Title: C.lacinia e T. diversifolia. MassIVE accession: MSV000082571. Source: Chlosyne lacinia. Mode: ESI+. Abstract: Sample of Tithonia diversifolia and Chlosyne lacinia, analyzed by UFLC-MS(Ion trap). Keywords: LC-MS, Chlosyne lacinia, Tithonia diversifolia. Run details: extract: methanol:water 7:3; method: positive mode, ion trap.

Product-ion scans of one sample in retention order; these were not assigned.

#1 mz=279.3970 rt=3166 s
  [149.1192,999]
  [191.0423,23]
  [201.1726,65]
  [205.1208,508]
  [219.1194,482]
  [223.1661,59]

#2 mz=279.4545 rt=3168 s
  [149.1122,999]
  [191.1408,35]
  [197.1168,25]
  [201.1946,85]
  [205.1237,473]
  [219.1647,380]
  [223.2169,26]
  [249.2107,27]

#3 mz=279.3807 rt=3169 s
  [121.0858,25]
  [149.1268,999]
  [167.1167,24]
  [201.1368,137]
  [205.1315,474]
  [219.1304,591]
  [224.0859,45]
  [238.0541,23]
  [255.9921,24]

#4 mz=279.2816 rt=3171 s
  [149.1073,999]
  [163.2108,22]
  [167.1013,32]
  [190.8669,20]
  [201.1343,93]
  [205.1065,419]
  [219.1283,601]
  [221.1077,40]
  [223.1416,78]

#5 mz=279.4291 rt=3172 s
  [149.1251,999]
  [191.0730,37]
  [201.1302,100]
  [205.1390,435]
  [219.1191,778]
  [223.1679,29]
  [237.1792,35]

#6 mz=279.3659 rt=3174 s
  [149.1058,999]
  [189.1795,21]
  [191.1547,30]
  [201.1170,129]
  [205.1105,459]
  [219.1163,764]
  [221.1798,30]
  [223.1079,27]
  [243.2296,28]

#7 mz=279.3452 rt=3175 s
  [149.1320,999]
  [167.2016,31]
  [173.1876,32]
  [191.1579,23]
  [201.1715,197]
  [205.1454,455]
  [219.1279,554]
  [222.9858,22]

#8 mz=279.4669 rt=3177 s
  [149.1035,999]
  [159.1778,41]
  [201.1319,98]
  [205.1122,431]
  [219.1028,592]
  [223.1176,35]

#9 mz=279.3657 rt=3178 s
  [149.1005,999]
  [201.0854,114]
  [205.1369,795]
  [218.1171,36]
  [219.1347,572]

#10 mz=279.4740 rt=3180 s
  [149.1350,999]
  [191.1793,28]
  [201.0856,102]
  [205.1368,745]
  [219.1077,890]
  [223.1697,140]
  [237.1794,52]
  [261.2648,63]

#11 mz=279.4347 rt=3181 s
  [149.1399,999]
  [173.1482,35]
  [199.1796,28]
  [201.1017,210]
  [204.0611,27]
  [205.0992,656]
  [219.0996,666]
  [223.1654,49]
  [235.0544,32]
  [238.2105,25]

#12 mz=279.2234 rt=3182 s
  [149.0897,999]
  [171.1791,23]
  [177.0858,23]
  [191.1013,24]
  [201.1170,97]
  [205.0623,277]
  [219.1547,378]
  [223.1422,58]
  [261.2088,36]

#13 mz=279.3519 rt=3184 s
  [149.1254,999]
  [191.0605,57]
  [201.1042,156]
  [205.1241,538]
  [219.1144,551]
  [220.0630,24]
  [260.9918,29]

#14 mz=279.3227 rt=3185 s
  [149.1244,999]
  [201.1505,47]
  [205.1615,409]
  [219.1299,634]
  [237.1795,34]
  [261.1518,42]

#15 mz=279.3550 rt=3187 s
  [149.0965,999]
  [167.1001,37]
  [173.0546,26]
  [201.1120,201]
  [205.1555,446]
  [219.1491,829]
  [223.1778,47]

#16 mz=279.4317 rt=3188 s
  [149.1641,999]
  [167.0853,20]
  [191.0805,57]
  [201.1540,145]
  [205.1148,558]
  [219.1166,534]
  [243.1169,37]
  [256.0231,30]

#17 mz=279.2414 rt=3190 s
  [149.1244,999]
  [201.1285,158]
  [205.1276,296]
  [219.1310,455]
  [223.0879,44]
  [223.2801,24]
  [237.9605,27]

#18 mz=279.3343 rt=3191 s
  [149.1161,999]
  [161.0857,32]
  [201.1274,178]
  [205.1404,749]
  [219.1213,374]
  [221.2107,22]

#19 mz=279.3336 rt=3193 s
  [149.1029,999]
  [173.1574,29]
  [201.1569,107]
  [205.1043,631]
  [219.1160,814]
  [223.0979,20]

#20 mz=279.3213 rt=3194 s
  [149.1187,999]
  [157.1172,21]
  [169.0857,35]
  [190.9606,46]
  [201.1439,189]
  [205.1288,394]
  [219.1469,562]
  [261.1483,67]

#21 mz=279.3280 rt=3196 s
  [149.1313,999]
  [150.1170,22]
  [201.1455,66]
  [204.2116,26]
  [205.1540,424]
  [219.0546,533]
  [223.0280,51]

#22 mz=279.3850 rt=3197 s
  [149.1106,999]
  [201.0898,23]
  [205.1318,557]
  [219.1347,768]
  [223.0858,37]
  [243.2623,38]

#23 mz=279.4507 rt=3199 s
  [149.1347,999]
  [191.1246,28]
  [199.1485,25]
  [201.0932,58]
  [204.8679,140]
  [205.1740,486]
  [215.2539,41]
  [219.1137,876]
  [220.1455,31]
  [222.9630,31]

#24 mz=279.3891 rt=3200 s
  [121.1162,57]
  [149.1024,999]
  [191.1913,50]
  [201.1293,128]
  [205.1310,627]
  [219.0906,660]
  [223.1506,79]
  [235.1168,27]
  [243.2008,63]

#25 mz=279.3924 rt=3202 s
  [149.1413,999]
  [191.1538,41]
  [200.9859,60]
  [201.2352,84]
  [205.0972,667]
  [219.1392,931]
  [223.2106,21]
  [257.2104,29]

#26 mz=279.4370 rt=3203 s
  [149.0941,999]
  [167.2008,33]
  [190.1538,22]
  [201.1584,159]
  [205.1168,550]
  [219.1402,685]
  [223.1551,60]
  [243.1268,42]
  [261.1168,24]

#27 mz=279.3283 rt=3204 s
  [149.1284,999]
  [190.1807,37]
  [191.1396,29]
  [201.0629,74]
  [204.8021,74]
  [205.1398,500]
  [219.1352,482]

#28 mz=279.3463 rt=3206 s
  [149.1147,999]
  [191.1329,22]
  [201.1707,74]
  [205.1385,331]
  [219.1654,494]
  [243.2418,22]
  [260.2107,21]

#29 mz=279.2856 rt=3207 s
  [149.1353,999]
  [201.1471,124]
  [204.2176,44]
  [205.1072,470]
  [219.1248,660]
  [243.2349,21]

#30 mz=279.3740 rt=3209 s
  [137.0857,29]
  [149.1414,999]
  [201.1149,61]
  [204.2413,35]
  [205.0950,387]
  [219.1276,693]
  [222.9013,37]
  [233.1484,27]
  [243.2421,30]

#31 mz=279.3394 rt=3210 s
  [149.1370,999]
  [190.9023,37]
  [191.1844,25]
  [201.0354,47]
  [205.1094,396]
  [219.0823,406]

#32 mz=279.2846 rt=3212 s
  [149.1105,999]
  [159.1794,36]
  [167.0999,26]
  [173.1794,29]
  [191.0574,25]
  [201.0983,77]
  [205.1180,492]
  [215.1792,33]
  [219.1296,711]
  [261.2720,31]

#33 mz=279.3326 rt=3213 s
  [149.0930,999]
  [201.1150,118]
  [205.1141,399]
  [219.1159,765]
  [223.2559,26]
  [243.1179,25]

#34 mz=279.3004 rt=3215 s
  [149.0881,814]
  [179.1798,32]
  [201.1142,164]
  [205.1547,584]
  [219.1178,999]
  [223.0686,48]
  [261.2504,31]

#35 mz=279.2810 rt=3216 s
  [149.1310,999]
  [201.1436,94]
  [205.1235,468]
  [215.1168,25]
  [219.1393,409]
  [237.2108,24]

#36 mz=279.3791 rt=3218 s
  [149.1270,999]
  [187.2108,23]
  [191.1914,26]
  [201.1427,91]
  [205.1377,250]
  [219.1281,415]
  [220.1171,47]
  [223.0488,81]
  [261.2373,96]

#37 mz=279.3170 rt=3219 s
  [149.1225,999]
  [167.0845,46]
  [201.1434,105]
  [205.1578,414]
  [206.0242,22]
  [219.1074,468]
  [219.2651,33]
  [223.1232,27]
  [260.2733,28]

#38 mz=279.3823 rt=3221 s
  [149.0984,999]
  [201.1803,92]
  [205.1130,630]
  [215.0926,33]
  [219.1396,733]
  [237.1171,20]
  [243.2416,34]
  [260.2424,25]
  [261.1797,37]

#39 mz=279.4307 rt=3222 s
  [147.1481,36]
  [149.1172,999]
  [191.0783,39]
  [201.1009,68]
  [205.0839,466]
  [215.1044,32]
  [219.1177,713]
  [223.1886,26]
  [261.3018,24]

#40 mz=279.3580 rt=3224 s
  [149.1552,999]
  [205.0940,304]
  [219.1101,533]
  [223.0883,41]
  [242.1794,52]
  [261.2419,25]

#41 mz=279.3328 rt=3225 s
  [149.1234,999]
  [191.1008,35]
  [201.1445,101]
  [205.1676,537]
  [219.0986,431]

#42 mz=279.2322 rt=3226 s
  [149.1438,999]
  [191.1544,20]
  [201.1790,100]
  [205.0519,487]
  [219.0808,563]
  [235.2421,28]

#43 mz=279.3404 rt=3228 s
  [149.1101,999]
  [187.1793,24]
  [191.0578,38]
  [201.0823,24]
  [205.1277,525]
  [219.1241,354]
  [243.1482,37]

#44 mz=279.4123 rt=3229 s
  [149.1233,999]
  [191.1488,26]
  [201.1272,37]
  [205.1086,428]
  [205.2577,36]
  [219.1703,524]
  [261.1790,57]

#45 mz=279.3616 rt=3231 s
  [149.1266,999]
  [201.1392,197]
  [204.0387,36]
  [204.2518,30]
  [205.1263,372]
  [219.1470,604]

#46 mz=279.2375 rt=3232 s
  [149.1120,999]
  [201.1121,31]
  [204.2622,26]
  [205.1205,312]
  [219.1211,406]
  [223.2550,30]

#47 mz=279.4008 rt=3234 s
  [149.1351,999]
  [201.0860,105]
  [205.1408,696]
  [219.1288,919]
  [223.2229,39]
  [251.0858,25]

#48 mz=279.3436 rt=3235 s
  [149.1214,999]
  [191.1020,30]
  [201.1576,126]
  [205.1465,457]
  [215.1483,24]
  [219.1454,591]

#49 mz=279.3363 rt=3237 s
  [149.1166,999]
  [187.0855,26]
  [201.0967,90]
  [204.2009,38]
  [205.1020,501]
  [219.1226,519]
  [223.1226,63]
  [237.9922,22]

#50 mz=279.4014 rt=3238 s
  [149.1239,999]
  [191.1987,33]
  [201.0829,116]
  [205.1557,589]
  [219.1198,619]
  [261.1841,27]

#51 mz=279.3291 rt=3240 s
  [149.1202,999]
  [201.1184,138]
  [205.1325,357]
  [215.1248,35]
  [219.1473,407]
  [223.1743,28]
  [236.9603,32]
  [261.2234,45]
  [263.1172,34]

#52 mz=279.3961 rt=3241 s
  [149.1406,999]
  [191.1090,40]
  [205.1125,470]
  [219.1190,680]
  [223.1434,46]

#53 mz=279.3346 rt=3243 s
  [149.1371,999]
  [201.1461,31]
  [205.1165,333]
  [219.1060,164]
  [264.2733,22]

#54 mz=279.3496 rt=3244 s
  [149.1293,999]
  [191.1172,21]
  [201.0778,52]
  [204.8014,37]
  [205.1715,395]
  [219.0945,588]
  [233.1171,26]
  [261.1760,42]

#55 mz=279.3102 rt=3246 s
  [149.1434,999]
  [173.0859,22]
  [201.1363,65]
  [203.1168,26]
  [205.1151,475]
  [219.1518,285]
  [223.1567,47]
  [243.1482,23]

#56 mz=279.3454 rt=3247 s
  [149.1168,999]
  [205.1461,444]
  [219.1434,416]
  [223.1346,43]
  [237.0858,31]

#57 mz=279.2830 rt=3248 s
  [149.1394,999]
  [191.0230,24]
  [201.1160,129]
  [205.1416,457]
  [219.1044,526]
  [223.2002,35]

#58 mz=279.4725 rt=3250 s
  [149.0969,926]
  [173.1753,28]
  [201.1296,120]
  [205.1302,621]
  [219.1507,999]
  [220.0862,29]
  [223.1705,51]
  [261.2108,29]

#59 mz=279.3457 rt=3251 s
  [149.1443,999]
  [167.1696,33]
  [169.2109,21]
  [173.1482,24]
  [201.0257,52]
  [205.1313,569]
  [219.1173,605]
  [223.1795,55]

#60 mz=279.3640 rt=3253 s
  [149.1226,999]
  [167.0610,36]
  [191.1028,42]
  [201.0490,64]
  [205.1279,538]
  [215.2420,36]
  [219.1499,836]
  [223.1779,45]
  [243.1481,34]
  [261.2423,41]

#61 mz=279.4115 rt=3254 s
  [149.1107,999]
  [191.1675,24]
  [201.1451,55]
  [205.1688,648]
  [219.1405,824]
  [234.1480,24]
  [243.1794,57]
  [261.1170,26]

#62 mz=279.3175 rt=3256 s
  [125.1496,23]
  [149.1522,999]
  [201.1874,26]
  [205.1448,499]
  [219.1137,670]

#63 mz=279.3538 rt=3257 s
  [149.1215,999]
  [167.2108,62]
  [197.1482,21]
  [201.1042,53]
  [205.0993,333]
  [219.1047,405]
  [237.2453,58]

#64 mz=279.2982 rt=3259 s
  [149.1266,999]
  [181.1170,39]
  [201.1462,120]
  [205.1274,233]
  [219.1844,457]
  [261.1484,24]

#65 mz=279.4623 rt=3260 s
  [149.1251,999]
  [167.1480,31]
  [201.1314,127]
  [205.0844,735]
  [219.1608,958]
  [220.1480,29]
  [223.1889,36]
  [261.3047,31]

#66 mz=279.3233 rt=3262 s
  [149.1211,999]
  [167.1481,36]
  [185.0858,46]
  [201.1251,155]
  [204.9017,73]
  [205.1822,486]
  [219.1223,586]
  [223.1223,40]
  [235.2420,66]
  [263.2109,64]

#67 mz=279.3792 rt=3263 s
  [149.1414,999]
  [201.1015,53]
  [205.0774,324]
  [205.2010,33]
  [215.2301,31]
  [219.1458,479]
  [261.1044,44]

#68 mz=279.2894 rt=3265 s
  [149.1319,999]
  [167.1480,37]
  [197.2301,39]
  [201.0624,74]
  [205.1010,523]
  [219.1310,511]
  [223.1870,31]
  [237.0545,30]

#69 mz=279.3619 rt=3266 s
  [149.1321,999]
  [167.1242,23]
  [201.1203,129]
  [203.0856,43]
  [204.2585,21]
  [205.1400,411]
  [219.1385,684]
  [223.1092,83]
  [260.3043,25]
  [261.1349,59]

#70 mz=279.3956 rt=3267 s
  [123.1483,21]
  [149.1363,999]
  [191.0855,21]
  [205.1321,456]
  [219.1122,542]
  [223.1797,21]

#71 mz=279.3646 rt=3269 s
  [149.1356,999]
  [173.1481,29]
  [201.1264,126]
  [205.0958,598]
  [219.1167,696]
  [223.1172,25]
  [243.1417,34]

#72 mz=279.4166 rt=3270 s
  [149.1163,999]
  [171.0854,20]
  [201.1379,66]
  [205.1450,492]
  [206.0196,77]
  [206.1658,22]
  [219.1383,475]
  [223.2096,38]

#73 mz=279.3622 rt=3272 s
  [149.1356,999]
  [191.1934,34]
  [201.1571,44]
  [204.9687,138]
  [205.2123,318]
  [219.1319,686]
  [220.1170,23]
  [223.1504,35]
  [243.2043,37]

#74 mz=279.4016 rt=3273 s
  [149.1169,999]
  [191.1048,23]
  [201.1069,60]
  [204.8038,79]
  [205.1383,486]
  [219.1373,551]
  [221.1483,26]
  [233.2422,21]

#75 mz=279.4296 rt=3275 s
  [149.1673,989]
  [201.0780,122]
  [205.1262,409]
  [219.1521,999]
  [223.2407,83]

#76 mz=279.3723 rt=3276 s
  [149.1053,999]
  [191.0633,58]
  [201.0648,22]
  [205.1436,316]
  [219.1423,323]
  [223.1928,62]
  [237.9893,39]

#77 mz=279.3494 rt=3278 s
  [149.1154,999]
  [163.1169,34]
  [201.1127,63]
  [205.1652,855]
  [206.1797,22]
  [219.1297,411]
  [223.2143,101]
  [261.2293,33]
  [263.2110,22]

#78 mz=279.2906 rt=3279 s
  [149.1075,999]
  [201.1803,55]
  [205.1236,369]
  [219.1178,434]
  [221.1796,22]
  [222.9935,34]
  [237.9296,21]

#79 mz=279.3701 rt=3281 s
  [149.1078,999]
  [159.1170,20]
  [167.0236,29]
  [201.0990,87]
  [205.1492,492]
  [219.1008,637]
  [223.1104,25]
  [261.1091,23]

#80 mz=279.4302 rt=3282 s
  [149.1158,999]
  [201.1836,54]
  [205.1567,369]
  [219.1029,583]
  [220.1179,47]
  [221.2106,23]

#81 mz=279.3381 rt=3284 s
  [149.1133,999]
  [191.0609,26]
  [201.1196,97]
  [205.1389,374]
  [219.1415,616]
  [223.1362,25]
  [243.1938,36]
  [261.0313,26]

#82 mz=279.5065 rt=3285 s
  [149.1460,999]
  [167.1387,22]
  [173.1173,23]
  [201.1315,114]
  [205.1565,537]
  [219.1092,578]

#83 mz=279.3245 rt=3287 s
  [149.1160,999]
  [191.0985,46]
  [201.0894,60]
  [205.1205,517]
  [219.1566,683]
  [223.1817,55]

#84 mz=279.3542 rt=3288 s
  [149.1154,999]
  [167.1158,24]
  [201.1418,97]
  [205.1418,478]
  [211.1794,25]
  [219.1105,698]
  [223.0560,52]
  [255.8044,38]
  [261.2484,26]

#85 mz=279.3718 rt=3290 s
  [149.1288,999]
  [191.0751,20]
  [201.1039,127]
  [204.2437,33]
  [205.1861,472]
  [219.1136,490]
  [222.8983,49]
  [223.2034,61]
  [261.1882,61]

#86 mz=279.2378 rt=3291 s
  [128.0858,37]
  [149.1208,999]
  [167.1539,27]
  [190.9434,30]
  [191.1885,35]
  [201.0857,21]
  [205.1671,266]
  [215.2729,26]
  [219.1196,343]
  [255.9294,27]

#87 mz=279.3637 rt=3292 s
  [149.1021,999]
  [191.2106,24]
  [201.0827,118]
  [205.1780,365]
  [215.1483,28]
  [219.1239,511]

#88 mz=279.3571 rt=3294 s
  [149.1217,999]
  [191.1785,42]
  [201.1749,58]
  [204.7785,60]
  [205.1790,419]
  [219.1102,505]

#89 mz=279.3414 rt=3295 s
  [149.1304,999]
  [191.1642,43]
  [201.0921,162]
  [204.2356,35]
  [205.1092,619]
  [219.1323,614]
  [223.1795,35]
  [251.1171,28]
  [261.1561,22]

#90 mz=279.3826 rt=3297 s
  [121.0543,23]
  [149.1414,999]
  [201.0796,134]
  [205.1215,350]
  [215.1645,31]
  [219.1356,564]
  [243.2569,32]
  [251.2107,45]

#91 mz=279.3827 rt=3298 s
  [149.0947,999]
  [190.9510,38]
  [201.0819,198]
  [205.1007,513]
  [219.1361,649]
  [223.2332,54]

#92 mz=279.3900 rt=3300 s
  [149.1317,999]
  [167.1037,38]
  [191.1463,37]
  [201.1006,33]
  [205.1248,492]
  [219.1165,297]

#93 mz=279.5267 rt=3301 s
  [141.0858,23]
  [149.1095,999]
  [191.1395,23]
  [201.0320,62]
  [205.1458,581]
  [219.1373,777]
  [223.1343,42]

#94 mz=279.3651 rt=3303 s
  [149.1350,999]
  [167.0779,67]
  [191.1297,42]
  [201.1458,110]
  [205.0729,420]
  [219.1373,674]
  [223.1466,22]

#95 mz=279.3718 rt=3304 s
  [149.1423,999]
  [191.1619,51]
  [201.0298,87]
  [204.8065,34]
  [205.1328,418]
  [205.2626,43]
  [219.1331,660]
  [243.1684,61]
  [261.1167,45]
  [263.2733,45]

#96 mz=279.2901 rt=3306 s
  [149.1221,999]
  [187.0857,38]
  [191.1636,41]
  [201.1400,32]
  [205.1268,336]
  [219.1115,446]

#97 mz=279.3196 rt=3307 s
  [149.1388,999]
  [167.0907,60]
  [191.1171,24]
  [201.2163,50]
  [205.1110,408]
  [219.1657,514]
  [234.0550,23]
  [261.3036,35]

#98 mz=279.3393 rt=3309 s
  [149.1317,999]
  [201.0580,104]
  [205.1211,585]
  [219.0816,530]
  [223.1224,139]

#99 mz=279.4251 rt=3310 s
  [149.1443,999]
  [193.1481,28]
  [201.1298,155]
  [205.1710,437]
  [219.1315,742]
  [223.1698,49]
  [233.2619,35]
  [237.1170,27]
  [243.2007,32]
  [261.2951,75]

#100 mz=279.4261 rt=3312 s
  [149.1369,999]
  [201.1279,88]
  [205.1513,373]
  [219.1450,455]
  [223.1662,30]
  [243.1170,37]

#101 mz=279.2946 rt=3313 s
  [149.1311,999]
  [167.0231,31]
  [187.2110,23]
  [201.0758,76]
  [205.1273,500]
  [219.1026,429]
